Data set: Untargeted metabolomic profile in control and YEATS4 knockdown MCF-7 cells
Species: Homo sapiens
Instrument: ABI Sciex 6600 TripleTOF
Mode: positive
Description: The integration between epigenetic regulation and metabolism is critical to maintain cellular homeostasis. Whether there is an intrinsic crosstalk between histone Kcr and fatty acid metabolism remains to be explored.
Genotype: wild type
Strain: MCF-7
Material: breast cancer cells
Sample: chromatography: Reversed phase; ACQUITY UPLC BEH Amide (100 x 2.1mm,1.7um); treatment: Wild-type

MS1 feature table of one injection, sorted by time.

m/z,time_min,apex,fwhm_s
322.090,7.61,2.0e5,3
125.003,7.61,6.9e4,24
304.079,7.61,4.4e4,3
344.071,7.61,2.3e4,4
286.066,7.61,1.8e4,4
276.080,7.61,1.7e4,3
184.081,7.63,5.9e6,26
206.063,7.63,4.9e4,14
389.136,7.64,1.5e4,13
427.123,7.65,5.2e4,14
86.099,7.65,3.3e4,22
550.227,7.66,2.6e4,9
367.155,7.67,1.1e6,13
428.053,7.67,4.3e4,30
584.155,7.67,2.6e4,6
183.522,7.68,1.5e4,14
166.068,7.69,1.5e4,26
424.119,7.71,1.2e5,3
186.084,7.71,5.1e4,22
369.158,7.73,2.7e4,12
327.609,7.76,1.6e4,4
1054.228,7.80,1.5e4,4
744.115,7.81,4.2e4,5
613.186,7.82,1.5e6,3
307.096,7.82,4.1e5,3
635.168,7.82,3.4e4,6
484.137,7.82,3.2e4,3
203.157,7.82,3.1e4,8
796.261,7.82,2.3e4,4
130.054,7.83,1.9e4,4
1054.028,7.84,1.6e4,8
955.659,7.88,1.7e4,4
955.526,7.88,1.5e4,2
234.096,7.90,4.6e4,4
611.336,7.90,3.5e4,2
123.059,7.90,2.1e4,13
611.588,7.91,3.4e4,2
814.781,7.91,2.2e4,2
637.842,7.94,2.0e4,3
888.827,7.95,8.4e4,3
508.024,7.95,4.4e4,15
667.121,7.95,3.3e4,3
437.279,7.99,1.9e4,4
375.238,8.00,8.2e4,3
971.545,8.00,4.9e4,3
971.670,8.00,4.5e4,4
971.795,8.00,4.0e4,3
863.821,8.00,2.3e4,3
863.707,8.00,2.2e4,3
1110.192,8.00,2.1e4,3
1110.337,8.00,1.7e4,3
971.290,8.00,1.6e4,3
1110.481,8.00,1.5e4,3
188.122,8.00,1.5e4,3
972.172,8.00,1.5e4,3
971.419,8.01,3.0e4,3
972.045,8.01,2.0e4,3
262.061,8.02,2.2e5,38
948.505,8.04,4.6e4,3
948.256,8.04,4.0e4,3
263.063,8.05,2.4e4,21
949.005,8.05,1.9e4,3
247.103,8.07,2.2e4,9
484.295,8.08,1.4e5,3
242.652,8.09,3.9e5,4
705.061,8.10,3.0e4,3
717.897,8.11,1.9e4,3
709.966,8.20,6.5e4,5
710.109,8.20,5.6e4,5
828.126,8.20,5.3e4,4
709.824,8.20,5.2e4,4
827.959,8.20,4.7e4,4
710.251,8.20,4.3e4,5
993.751,8.20,3.2e4,4
993.550,8.20,3.1e4,4
993.349,8.20,2.9e4,4
621.345,8.20,2.7e4,4
709.680,8.20,2.6e4,4
710.396,8.20,2.5e4,5
827.790,8.20,2.2e4,4
621.221,8.20,2.2e4,4
993.952,8.20,2.1e4,5
621.596,8.20,1.9e4,4
710.537,8.20,1.9e4,4
621.471,8.21,2.2e4,5
130.090,8.25,2.5e4,17
147.117,8.25,2.1e4,12
189.166,8.34,4.1e4,9
246.192,8.50,1.2e5,5
161.133,8.50,1.7e4,6
144.107,8.52,1.5e4,6
357.265,8.56,4.1e4,6
175.126,8.58,1.5e5,78
399.161,8.58,3.2e4,59
243.167,8.61,4.4e4,5
369.265,8.66,5.7e4,7
170.098,8.81,1.7e4,82
156.082,8.95,1.5e5,74
110.075,8.97,1.0e5,74
338.356,10.02,1.6e4,19
